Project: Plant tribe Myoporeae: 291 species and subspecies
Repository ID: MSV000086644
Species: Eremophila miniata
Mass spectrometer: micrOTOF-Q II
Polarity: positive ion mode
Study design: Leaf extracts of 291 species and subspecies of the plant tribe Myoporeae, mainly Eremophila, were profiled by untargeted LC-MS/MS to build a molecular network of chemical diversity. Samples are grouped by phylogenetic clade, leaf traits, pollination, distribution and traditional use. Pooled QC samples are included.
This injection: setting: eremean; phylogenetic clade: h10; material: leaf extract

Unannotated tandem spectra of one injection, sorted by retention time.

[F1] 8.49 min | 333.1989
```text
175.113 ... 100
161.096 ... 10
135.084 ... 22
133.104 ... 13
131.086 ... 11
121.100 ... 39
121.063 ... 13
119.084 ... 19
107.084 ... 10
105.070 ... 11
93.071 ... 10
81.070 ... 10
79.062 ... 9
67.055 ... 9
```

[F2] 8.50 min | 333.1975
```text
176.113 ... 25
175.115 ... 100
161.095 ... 22
159.079 ... 14
149.094 ... 16
147.078 ... 14
135.082 ... 23
133.098 ... 24
131.087 ... 14
121.104 ... 47
119.086 ... 22
105.073 ... 18
95.086 ... 14
93.069 ... 17
```

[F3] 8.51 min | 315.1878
```text
229.119 ... 12
195.111 ... 9
176.112 ... 20
175.111 ... 100
173.093 ... 11
159.085 ... 11
151.070 ... 11
143.085 ... 12
135.084 ... 20
133.100 ... 9
119.085 ... 26
93.068 ... 10
81.073 ... 10
79.053 ... 13
```

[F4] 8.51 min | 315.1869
```text
229.134 ... 6
176.114 ... 15
175.113 ... 100
173.092 ... 10
165.102 ... 6
159.116 ... 7
145.100 ... 8
135.081 ... 13
133.098 ... 13
131.086 ... 9
123.080 ... 7
121.099 ... 10
119.086 ... 22
81.068 ... 11
```

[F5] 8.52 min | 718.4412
```text
369.245 ... 13
368.243 ... 77
352.220 ... 17
351.215 ... 100
334.202 ... 6
333.204 ... 17
315.198 ... 7
175.110 ... 6
```

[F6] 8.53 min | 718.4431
```text
369.246 ... 23
368.243 ... 84
352.221 ... 16
351.216 ... 100
333.205 ... 23
315.195 ... 9
175.110 ... 7
```

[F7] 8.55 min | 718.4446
```text
369.244 ... 17
368.243 ... 81
352.217 ... 18
351.216 ... 100
334.213 ... 4
333.206 ... 17
315.199 ... 10
175.114 ... 5
```

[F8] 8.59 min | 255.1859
```text
219.171 ... 20
201.165 ... 17
177.165 ... 16
175.152 ... 25
161.131 ... 27
159.117 ... 100
135.118 ... 28
133.098 ... 22
121.102 ... 16
119.086 ... 19
105.070 ... 19
95.085 ... 17
93.071 ... 16
85.065 ... 58
```

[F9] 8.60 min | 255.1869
```text
201.163 ... 23
177.162 ... 19
175.147 ... 20
161.132 ... 47
160.121 ... 16
159.116 ... 100
135.115 ... 28
133.099 ... 21
119.088 ... 29
107.085 ... 15
105.069 ... 35
95.086 ... 18
85.063 ... 62
71.051 ... 15
```

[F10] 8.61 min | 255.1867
```text
219.172 ... 17
201.165 ... 26
161.132 ... 68
159.116 ... 100
135.115 ... 40
133.100 ... 23
119.085 ... 32
109.100 ... 20
107.085 ... 21
105.068 ... 22
95.089 ... 23
93.068 ... 19
85.065 ... 87
71.049 ... 27
```

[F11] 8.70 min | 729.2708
```text
370.119 ... 11
369.112 ... 15
341.147 ... 5
325.143 ... 7
219.105 ... 12
208.066 ... 8
207.065 ... 100
177.053 ... 5
```

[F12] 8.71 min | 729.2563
```text
451.254 ... 5
425.159 ... 6
370.123 ... 9
369.116 ... 27
355.197 ... 6
219.100 ... 19
208.065 ... 15
207.067 ... 100
191.080 ... 5
```

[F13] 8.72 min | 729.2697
```text
369.112 ... 15
219.102 ... 24
217.115 ... 5
208.070 ... 15
207.124 ... 9
207.064 ... 100
181.097 ... 6
```

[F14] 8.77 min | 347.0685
```text
332.051 ... 100
331.042 ... 75
317.026 ... 48
315.046 ... 27
314.034 ... 45
298.047 ... 15
297.043 ... 18
295.171 ... 15
289.033 ... 41
145.100 ... 16
135.078 ... 16
133.095 ... 16
119.087 ... 20
91.053 ... 15
```

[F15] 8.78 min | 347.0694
```text
347.074 ... 100
333.064 ... 7
332.050 ... 44
331.044 ... 38
317.031 ... 15
315.045 ... 8
314.043 ... 28
298.036 ... 5
297.035 ... 15
289.036 ... 10
119.084 ... 9
109.066 ... 5
93.068 ... 9
81.069 ... 7
```

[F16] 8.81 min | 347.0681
```text
333.054 ... 11
332.055 ... 100
331.047 ... 36
317.027 ... 28
315.044 ... 26
314.047 ... 50
297.030 ... 20
289.034 ... 44
173.099 ... 13
135.079 ... 17
121.103 ... 13
109.065 ... 13
107.084 ... 12
93.068 ... 11
```

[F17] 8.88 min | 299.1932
```text
197.132 ... 18
159.116 ... 20
157.102 ... 45
155.085 ... 17
145.100 ... 18
143.085 ... 24
142.091 ... 12
133.104 ... 14
131.083 ... 12
119.086 ... 100
107.092 ... 20
105.069 ... 35
85.062 ... 12
81.070 ... 14
```

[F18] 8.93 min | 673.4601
```text
320.230 ... 25
319.227 ... 100
302.221 ... 24
301.219 ... 96
283.203 ... 11
273.215 ... 8
257.227 ... 4
255.210 ... 12
245.159 ... 5
```

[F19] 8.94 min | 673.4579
```text
320.228 ... 25
319.227 ... 95
302.220 ... 15
301.216 ... 100
283.207 ... 12
273.223 ... 7
255.212 ... 12
```

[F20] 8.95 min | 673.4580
```text
320.230 ... 25
319.227 ... 100
302.220 ... 26
301.216 ... 98
283.206 ... 9
273.222 ... 7
257.222 ... 5
255.210 ... 15
```

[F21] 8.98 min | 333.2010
```text
297.180 ... 12
175.112 ... 12
161.063 ... 11
159.117 ... 12
157.100 ... 13
145.097 ... 14
135.080 ... 10
121.102 ... 100
121.062 ... 10
119.086 ... 38
107.082 ... 11
95.085 ... 16
93.069 ... 24
81.070 ... 10
```

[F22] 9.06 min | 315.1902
```text
197.135 ... 6
195.117 ... 21
185.134 ... 5
175.110 ... 8
161.133 ... 7
159.117 ... 15
157.102 ... 10
145.100 ... 12
135.082 ... 13
131.085 ... 6
119.084 ... 100
117.067 ... 8
107.086 ... 6
105.070 ... 14
```

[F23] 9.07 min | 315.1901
```text
197.129 ... 20
195.119 ... 20
175.110 ... 23
169.104 ... 16
159.119 ... 39
157.104 ... 19
145.101 ... 16
135.081 ... 29
121.100 ... 19
119.086 ... 100
107.086 ... 20
105.070 ... 32
93.071 ... 29
91.054 ... 17
```

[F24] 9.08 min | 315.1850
```text
197.133 ... 15
195.115 ... 21
175.110 ... 27
169.098 ... 20
159.118 ... 25
157.107 ... 13
147.119 ... 13
145.100 ... 18
135.078 ... 17
131.083 ... 16
119.085 ... 100
107.086 ... 14
93.071 ... 16
81.072 ... 27
```

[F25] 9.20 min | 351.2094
```text
229.125 ... 15
183.115 ... 9
176.114 ... 17
175.111 ... 100
173.093 ... 12
159.117 ... 9
149.095 ... 13
147.112 ... 9
147.083 ... 10
135.080 ... 20
121.102 ... 12
119.083 ... 23
107.084 ... 12
81.068 ... 14
```

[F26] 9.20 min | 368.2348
```text
315.196 ... 11
297.189 ... 19
269.190 ... 9
229.121 ... 8
227.107 ... 10
183.124 ... 5
176.118 ... 7
175.111 ... 100
161.097 ... 7
157.104 ... 8
149.102 ... 7
135.080 ... 17
119.085 ... 10
95.085 ... 6
```

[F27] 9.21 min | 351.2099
```text
211.106 ... 8
189.126 ... 9
176.114 ... 16
175.113 ... 100
173.129 ... 8
173.096 ... 8
161.106 ... 7
159.074 ... 7
149.096 ... 11
135.081 ... 15
133.100 ... 7
119.084 ... 14
105.069 ... 10
81.068 ... 8
```

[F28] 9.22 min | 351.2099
```text
229.124 ... 9
227.105 ... 7
176.115 ... 15
175.112 ... 100
161.100 ... 8
159.118 ... 13
151.077 ... 9
147.118 ... 12
145.095 ... 10
135.083 ... 21
133.099 ... 7
107.087 ... 9
93.072 ... 9
81.069 ... 9
```

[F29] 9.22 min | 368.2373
```text
315.193 ... 13
297.184 ... 16
287.208 ... 5
269.197 ... 9
229.119 ... 6
227.108 ... 8
177.119 ... 5
176.117 ... 14
175.111 ... 100
173.093 ... 8
159.118 ... 6
135.079 ... 13
131.090 ... 5
119.089 ... 6
```

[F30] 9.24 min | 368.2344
```text
315.201 ... 10
297.183 ... 16
269.191 ... 8
227.143 ... 8
227.110 ... 5
176.116 ... 13
175.112 ... 100
173.097 ... 7
161.099 ... 6
159.113 ... 5
135.080 ... 16
133.099 ... 6
121.104 ... 9
119.086 ... 7
```

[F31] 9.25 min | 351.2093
```text
315.192 ... 8
297.186 ... 9
217.122 ... 8
176.123 ... 14
175.112 ... 100
161.093 ... 11
135.077 ... 23
131.086 ... 10
121.102 ... 10
121.061 ... 10
119.086 ... 11
109.099 ... 9
107.084 ... 13
93.068 ... 12
```

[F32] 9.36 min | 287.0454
```text
233.160 ... 30
213.051 ... 27
176.116 ... 33
153.014 ... 42
147.120 ... 28
145.101 ... 38
123.116 ... 69
121.029 ... 40
119.085 ... 42
107.087 ... 30
101.060 ... 100
95.096 ... 30
81.068 ... 46
68.994 ... 28
```

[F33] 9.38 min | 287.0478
```text
258.048 ... 52
218.255 ... 64
201.160 ... 66
153.020 ... 79
133.101 ... 63
129.056 ... 66
123.117 ... 79
119.084 ... 56
109.101 ... 46
107.086 ... 57
105.059 ... 70
101.060 ... 100
85.064 ... 88
73.065 ... 67
```

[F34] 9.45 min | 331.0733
```text
316.058 ... 53
315.054 ... 74
270.053 ... 42
187.109 ... 44
175.111 ... 35
173.089 ... 40
159.118 ... 100
149.062 ... 33
145.102 ... 47
119.084 ... 67
105.068 ... 45
95.087 ... 33
93.070 ... 71
81.070 ... 36
```

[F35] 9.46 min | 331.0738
```text
316.053 ... 61
315.050 ... 100
286.041 ... 23
270.067 ... 23
187.116 ... 18
177.089 ... 23
175.114 ... 20
161.094 ... 21
159.116 ... 43
145.104 ... 22
135.077 ... 29
119.083 ... 33
105.069 ... 16
93.068 ... 37
```

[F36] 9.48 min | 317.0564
```text
302.042 ... 100
253.190 ... 10
197.133 ... 10
185.134 ... 9
161.132 ... 11
159.119 ... 18
157.103 ... 11
145.108 ... 15
135.083 ... 19
121.100 ... 11
119.085 ... 56
93.070 ... 13
83.084 ... 11
81.070 ... 14
```

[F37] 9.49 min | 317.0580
```text
303.043 ... 13
302.040 ... 100
197.136 ... 7
175.107 ... 6
171.115 ... 6
159.116 ... 12
157.104 ... 6
145.100 ... 10
121.102 ... 9
119.086 ... 31
107.087 ... 6
105.072 ... 6
93.072 ... 7
81.072 ... 8
```

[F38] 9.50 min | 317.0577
```text
303.045 ... 21
302.043 ... 100
301.036 ... 10
274.052 ... 6
187.145 ... 5
175.112 ... 5
161.139 ... 4
159.121 ... 8
157.099 ... 6
133.098 ... 4
121.098 ... 8
119.085 ... 18
95.086 ... 5
91.055 ... 5
```

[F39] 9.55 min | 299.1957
```text
286.047 ... 100
183.112 ... 8
159.121 ... 18
157.100 ... 37
157.061 ... 8
145.101 ... 14
143.087 ... 9
120.095 ... 8
119.086 ... 86
117.072 ... 12
105.068 ... 29
95.082 ... 9
81.069 ... 8
79.054 ... 8
```

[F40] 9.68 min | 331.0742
```text
317.063 ... 11
316.057 ... 100
301.022 ... 5
197.132 ... 6
187.111 ... 9
161.095 ... 9
160.122 ... 6
159.117 ... 19
145.105 ... 9
135.084 ... 7
119.086 ... 15
117.070 ... 5
93.068 ... 10
69.069 ... 4
```

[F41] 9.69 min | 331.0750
```text
317.063 ... 12
316.058 ... 100
183.120 ... 5
175.113 ... 5
161.130 ... 5
161.098 ... 5
159.115 ... 12
143.086 ... 5
135.082 ... 12
131.086 ... 5
119.087 ... 9
107.085 ... 6
93.068 ... 7
81.066 ... 5
```

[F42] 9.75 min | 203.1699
```text
160.128 ... 14
148.120 ... 14
147.116 ... 54
145.100 ... 19
133.103 ... 30
131.083 ... 27
119.087 ... 78
107.083 ... 12
105.070 ... 100
95.087 ... 29
93.072 ... 11
91.056 ... 31
81.070 ... 17
79.055 ... 13
```

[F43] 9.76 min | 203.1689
```text
147.117 ... 57
145.101 ... 17
133.099 ... 25
121.102 ... 19
120.087 ... 16
119.086 ... 80
109.100 ... 15
106.074 ... 17
105.070 ... 100
95.086 ... 20
93.070 ... 16
91.054 ... 39
81.069 ... 18
67.055 ... 21
```

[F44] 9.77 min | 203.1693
```text
147.116 ... 45
133.101 ... 27
131.089 ... 19
121.100 ... 12
119.085 ... 79
109.098 ... 20
106.074 ... 15
105.070 ... 100
95.086 ... 25
93.071 ... 27
91.055 ... 29
81.070 ... 21
77.037 ... 11
67.052 ... 13
```

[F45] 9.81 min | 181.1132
```text
179.117 ... 5
135.126 ... 7
122.105 ... 10
121.101 ... 64
119.086 ... 9
107.086 ... 5
105.070 ... 12
105.047 ... 6
93.071 ... 100
92.054 ... 7
91.053 ... 12
81.071 ... 19
79.053 ... 21
77.036 ... 5
```

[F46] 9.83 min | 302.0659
```text
287.049 ... 16
286.047 ... 100
285.042 ... 6
258.055 ... 4
```

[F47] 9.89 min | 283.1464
```text
219.133 ... 14
163.074 ... 100
135.079 ... 33
119.083 ... 10
117.074 ... 17
107.084 ... 33
107.047 ... 8
105.070 ... 9
95.047 ... 9
93.071 ... 11
91.057 ... 9
85.066 ... 20
83.050 ... 8
79.054 ... 15
```

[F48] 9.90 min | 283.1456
```text
219.131 ... 8
201.131 ... 9
163.075 ... 100
145.063 ... 11
135.080 ... 34
117.069 ... 14
108.090 ... 10
107.084 ... 34
107.046 ... 11
105.071 ... 13
93.074 ... 9
91.053 ... 12
85.064 ... 32
79.053 ... 22
```

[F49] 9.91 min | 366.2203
```text
314.182 ... 21
313.182 ... 57
297.191 ... 14
285.183 ... 17
271.169 ... 20
177.087 ... 17
175.110 ... 34
165.090 ... 100
163.077 ... 11
151.073 ... 12
145.095 ... 12
135.083 ... 13
121.101 ... 19
95.049 ... 19
```

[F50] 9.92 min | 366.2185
```text
313.262 ... 12
313.177 ... 51
271.168 ... 13
267.171 ... 14
227.139 ... 13
177.090 ... 24
175.112 ... 48
165.090 ... 100
153.092 ... 13
149.095 ... 12
135.083 ... 13
121.101 ... 14
119.090 ... 13
93.069 ... 17
```

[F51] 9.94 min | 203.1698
```text
147.118 ... 73
133.100 ... 24
131.084 ... 14
121.102 ... 19
119.088 ... 40
109.101 ... 36
107.086 ... 31
105.070 ... 100
95.086 ... 58
93.069 ... 30
91.052 ... 39
81.070 ... 50
79.053 ... 14
67.054 ... 24
```

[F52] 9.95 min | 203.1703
```text
161.134 ... 17
147.117 ... 55
133.100 ... 28
131.084 ... 23
119.086 ... 43
109.101 ... 31
107.084 ... 27
105.070 ... 100
95.085 ... 58
93.071 ... 28
91.055 ... 29
81.070 ... 78
69.069 ... 19
67.053 ... 18
```

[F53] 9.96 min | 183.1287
```text
147.122 ... 7
138.138 ... 4
137.133 ... 25
109.099 ... 12
105.067 ... 5
96.088 ... 7
95.085 ... 63
93.073 ... 9
82.071 ... 5
81.069 ... 100
79.054 ... 12
69.069 ... 19
67.053 ... 13
```

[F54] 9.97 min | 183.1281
```text
147.112 ... 4
137.130 ... 14
109.102 ... 12
107.085 ... 4
96.091 ... 6
95.086 ... 75
91.054 ... 4
81.069 ... 100
79.055 ... 11
69.069 ... 29
67.054 ... 20
```

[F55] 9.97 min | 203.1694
```text
147.117 ... 46
133.100 ... 41
119.086 ... 61
109.101 ... 25
107.087 ... 17
105.070 ... 71
96.090 ... 18
95.085 ... 100
93.070 ... 24
91.054 ... 31
82.073 ... 38
81.070 ... 93
79.053 ... 26
67.054 ... 18
```

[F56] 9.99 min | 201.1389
```text
147.117 ... 7
137.132 ... 28
109.101 ... 10
107.086 ... 7
105.072 ... 11
99.081 ... 6
96.089 ... 6
95.085 ... 78
85.065 ... 8
82.073 ... 7
81.069 ... 100
79.053 ... 8
69.070 ... 18
67.053 ... 12
```

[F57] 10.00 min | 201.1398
```text
137.133 ... 28
121.101 ... 5
119.085 ... 7
109.102 ... 11
107.085 ... 7
105.071 ... 12
96.089 ... 5
95.086 ... 73
85.066 ... 5
82.072 ... 5
81.070 ... 100
79.054 ... 9
69.069 ... 17
67.054 ... 13
```

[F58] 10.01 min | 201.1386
```text
147.121 ... 7
137.132 ... 33
119.086 ... 6
109.100 ... 14
107.087 ... 7
105.070 ... 12
96.088 ... 6
95.086 ... 67
85.066 ... 5
81.069 ... 100
79.053 ... 7
69.070 ... 21
67.055 ... 14
```

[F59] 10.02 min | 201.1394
```text
147.117 ... 11
137.132 ... 31
119.087 ... 5
109.102 ... 11
105.070 ... 15
99.080 ... 7
95.086 ... 75
93.070 ... 7
85.065 ... 8
82.074 ... 6
81.069 ... 100
79.053 ... 11
69.069 ... 19
67.054 ... 13
```

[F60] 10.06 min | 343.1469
```text
325.146 ... 17
307.129 ... 5
287.101 ... 6
279.131 ... 7
257.078 ... 9
245.079 ... 12
244.072 ... 100
243.067 ... 20
232.066 ... 14
231.063 ... 56
215.062 ... 6
185.121 ... 6
95.083 ... 14
81.069 ... 5
```

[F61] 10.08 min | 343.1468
```text
326.146 ... 15
325.145 ... 31
246.079 ... 6
245.079 ... 7
244.073 ... 100
243.064 ... 38
231.064 ... 56
201.122 ... 5
105.070 ... 7
103.037 ... 7
96.086 ... 8
95.086 ... 30
81.071 ... 5
69.072 ... 6
```

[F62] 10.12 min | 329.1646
```text
317.060 ... 11
316.057 ... 100
315.050 ... 40
301.036 ... 16
299.051 ... 8
298.047 ... 43
297.040 ... 12
281.042 ... 15
273.040 ... 23
270.056 ... 8
```

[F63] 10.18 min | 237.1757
```text
219.173 ... 100
204.151 ... 58
189.124 ... 33
163.112 ... 21
147.114 ... 22
135.080 ... 14
121.101 ... 17
119.087 ... 14
111.079 ... 60
109.103 ... 17
107.089 ... 11
105.070 ... 14
97.066 ... 12
95.084 ... 19
```

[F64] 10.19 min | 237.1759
```text
219.176 ... 100
205.148 ... 13
204.154 ... 60
190.125 ... 12
189.125 ... 29
147.115 ... 28
123.119 ... 13
119.083 ... 17
111.079 ... 51
109.103 ... 15
107.084 ... 14
105.068 ... 21
97.064 ... 26
93.069 ... 12
```

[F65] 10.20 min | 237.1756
```text
220.171 ... 20
219.175 ... 100
204.152 ... 84
189.130 ... 23
163.110 ... 23
161.129 ... 20
147.118 ... 43
123.115 ... 15
119.083 ... 22
111.081 ... 51
109.101 ... 19
105.069 ... 19
97.065 ... 18
81.070 ... 20
```

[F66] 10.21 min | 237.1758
```text
220.177 ... 20
219.172 ... 100
205.162 ... 16
204.153 ... 64
189.131 ... 24
163.115 ... 19
147.116 ... 31
135.116 ... 20
121.101 ... 23
119.085 ... 19
111.080 ... 44
105.068 ... 28
97.065 ... 24
95.086 ... 16
```

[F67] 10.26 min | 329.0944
```text
316.061 ... 31
315.047 ... 16
314.079 ... 25
299.059 ... 48
298.042 ... 13
297.066 ... 15
296.068 ... 100
273.040 ... 11
268.067 ... 11
165.092 ... 9
149.058 ... 10
135.079 ... 12
95.048 ... 16
85.063 ... 11
```

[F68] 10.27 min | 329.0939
```text
316.058 ... 24
315.052 ... 19
314.078 ... 27
300.083 ... 13
299.056 ... 67
298.064 ... 17
297.068 ... 23
296.071 ... 100
285.075 ... 10
281.054 ... 10
191.065 ... 10
177.096 ... 10
137.058 ... 9
121.101 ... 13
```

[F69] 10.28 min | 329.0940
```text
316.055 ... 22
314.080 ... 31
300.056 ... 20
299.055 ... 57
298.046 ... 17
297.068 ... 19
296.068 ... 100
203.101 ... 14
177.086 ... 12
165.093 ... 12
135.083 ... 10
121.101 ... 12
119.083 ... 11
107.088 ... 12
```

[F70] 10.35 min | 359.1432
```text
347.071 ... 6
346.069 ... 100
345.062 ... 23
332.043 ... 7
331.045 ... 57
329.053 ... 6
328.058 ... 57
317.066 ... 5
311.057 ... 8
303.050 ... 28
300.064 ... 10
297.037 ... 16
231.068 ... 20
95.084 ... 12
```

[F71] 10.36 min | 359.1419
```text
347.073 ... 8
346.068 ... 100
345.061 ... 36
331.045 ... 70
329.068 ... 10
328.059 ... 80
304.049 ... 6
303.051 ... 19
300.054 ... 12
297.040 ... 14
245.075 ... 6
231.064 ... 20
119.090 ... 7
95.087 ... 19
```

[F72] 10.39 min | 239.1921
```text
163.147 ... 30
161.132 ... 24
147.119 ... 49
133.100 ... 38
123.116 ... 22
121.101 ... 26
119.086 ... 38
109.102 ... 61
107.085 ... 73
105.070 ... 63
95.086 ... 100
91.053 ... 24
81.070 ... 46
67.056 ... 27
```

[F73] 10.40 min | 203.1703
```text
161.131 ... 21
147.119 ... 67
133.102 ... 37
121.100 ... 24
119.085 ... 100
109.100 ... 48
107.087 ... 40
105.070 ... 100
95.085 ... 92
93.068 ... 28
91.054 ... 31
81.069 ... 57
79.054 ... 38
67.055 ... 33
```

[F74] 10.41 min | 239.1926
```text
163.149 ... 29
161.135 ... 21
147.116 ... 67
133.101 ... 47
121.102 ... 40
119.085 ... 46
109.102 ... 32
107.086 ... 61
105.069 ... 65
95.087 ... 100
93.069 ... 48
81.070 ... 61
79.055 ... 19
67.054 ... 26
```

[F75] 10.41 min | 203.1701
```text
161.132 ... 21
147.117 ... 69
133.100 ... 61
121.101 ... 27
119.085 ... 85
109.102 ... 52
107.085 ... 58
105.070 ... 85
95.086 ... 100
93.070 ... 39
91.053 ... 53
81.070 ... 55
79.054 ... 33
67.052 ... 47
```

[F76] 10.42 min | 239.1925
```text
203.179 ... 17
147.117 ... 48
133.101 ... 26
121.103 ... 27
119.084 ... 42
109.101 ... 46
107.086 ... 57
105.069 ... 58
95.086 ... 100
93.069 ... 27
91.056 ... 24
81.069 ... 65
79.053 ... 17
67.054 ... 21
```

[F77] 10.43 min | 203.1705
```text
147.117 ... 53
145.100 ... 16
133.101 ... 35
121.103 ... 18
119.086 ... 63
109.105 ... 35
107.086 ... 58
105.070 ... 100
95.087 ... 83
93.070 ... 34
91.054 ... 35
81.069 ... 36
79.053 ... 26
67.053 ... 30
```

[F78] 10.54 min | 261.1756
```text
216.182 ... 22
215.178 ... 88
159.117 ... 37
145.100 ... 30
135.117 ... 15
133.101 ... 100
119.084 ... 27
107.086 ... 18
105.070 ... 46
95.089 ... 19
93.070 ... 35
91.056 ... 19
81.069 ... 42
79.055 ... 19
```

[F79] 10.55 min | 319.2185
```text
273.219 ... 42
255.212 ... 52
201.164 ... 41
187.149 ... 43
159.117 ... 100
145.101 ... 32
135.118 ... 33
121.102 ... 33
119.086 ... 63
109.100 ... 57
107.086 ... 33
105.071 ... 38
95.086 ... 40
81.070 ... 45
```

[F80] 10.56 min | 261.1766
```text
216.182 ... 25
215.180 ... 97
159.118 ... 49
151.078 ... 18
145.100 ... 33
133.100 ... 100
121.101 ... 24
119.085 ... 25
107.089 ... 33
105.071 ... 53
95.088 ... 22
93.068 ... 27
81.069 ... 34
79.056 ... 24
```

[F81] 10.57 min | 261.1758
```text
216.182 ... 17
215.180 ... 94
159.118 ... 63
151.075 ... 21
133.100 ... 100
131.082 ... 19
121.100 ... 22
119.084 ... 33
107.086 ... 28
105.069 ... 54
95.086 ... 24
91.052 ... 20
81.070 ... 71
79.053 ... 27
```

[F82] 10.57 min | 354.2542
```text
273.224 ... 35
255.209 ... 36
215.179 ... 30
187.149 ... 51
161.133 ... 35
159.115 ... 100
157.100 ... 33
145.101 ... 35
133.100 ... 30
121.103 ... 31
119.086 ... 96
105.068 ... 36
93.070 ... 33
81.070 ... 32
```

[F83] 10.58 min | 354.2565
```text
273.223 ... 32
255.215 ... 38
199.146 ... 29
197.133 ... 38
187.147 ... 27
185.130 ... 29
161.133 ... 28
159.115 ... 99
145.101 ... 31
121.101 ... 27
119.086 ... 100
105.069 ... 33
93.072 ... 24
81.069 ... 34
```

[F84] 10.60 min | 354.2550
```text
273.222 ... 36
255.215 ... 42
213.128 ... 35
199.147 ... 38
187.149 ... 54
161.135 ... 34
159.117 ... 94
157.101 ... 32
145.101 ... 44
121.101 ... 45
119.086 ... 100
105.069 ... 62
93.071 ... 43
81.067 ... 38
```

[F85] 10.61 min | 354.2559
```text
255.208 ... 28
213.128 ... 25
199.149 ... 25
197.130 ... 31
195.109 ... 26
185.129 ... 29
177.091 ... 26
161.134 ... 26
159.116 ... 100
145.100 ... 33
121.100 ... 35
119.085 ... 90
105.069 ... 33
93.070 ... 36
```

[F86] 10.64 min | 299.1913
```text
255.211 ... 32
185.135 ... 22
173.134 ... 18
159.117 ... 31
157.101 ... 43
147.116 ... 19
145.101 ... 40
133.103 ... 22
119.085 ... 100
107.087 ... 25
105.071 ... 47
95.086 ... 29
93.070 ... 26
81.069 ... 39
```

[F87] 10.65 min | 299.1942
```text
255.211 ... 35
213.130 ... 18
199.146 ... 22
159.121 ... 32
157.099 ... 42
147.118 ... 25
145.102 ... 32
143.084 ... 25
119.086 ... 100
109.102 ... 19
105.070 ... 43
95.087 ... 20
93.072 ... 28
81.070 ... 39
```

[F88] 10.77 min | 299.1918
```text
197.132 ... 11
183.122 ... 9
169.100 ... 12
159.116 ... 36
157.102 ... 25
145.101 ... 17
143.086 ... 15
121.101 ... 11
120.088 ... 13
119.085 ... 100
107.083 ... 14
105.070 ... 26
93.071 ... 10
91.054 ... 13
```

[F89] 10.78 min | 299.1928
```text
197.131 ... 13
169.100 ... 13
159.116 ... 35
157.102 ... 36
145.099 ... 33
143.086 ... 16
119.086 ... 100
117.070 ... 9
107.085 ... 11
105.070 ... 33
95.085 ... 13
93.068 ... 11
91.055 ... 20
81.070 ... 13
```

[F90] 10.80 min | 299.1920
```text
197.131 ... 11
169.104 ... 9
159.115 ... 34
157.101 ... 40
145.101 ... 28
121.099 ... 10
119.085 ... 100
107.086 ... 14
105.069 ... 41
95.085 ... 10
93.070 ... 10
91.055 ... 10
81.068 ... 18
79.055 ... 11
```

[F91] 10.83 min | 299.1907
```text
159.117 ... 24
157.102 ... 34
155.085 ... 13
145.101 ... 51
143.087 ... 15
131.088 ... 16
119.085 ... 100
107.086 ... 11
105.071 ... 31
95.087 ... 11
93.069 ... 10
91.054 ... 16
81.071 ... 13
79.057 ... 10
```
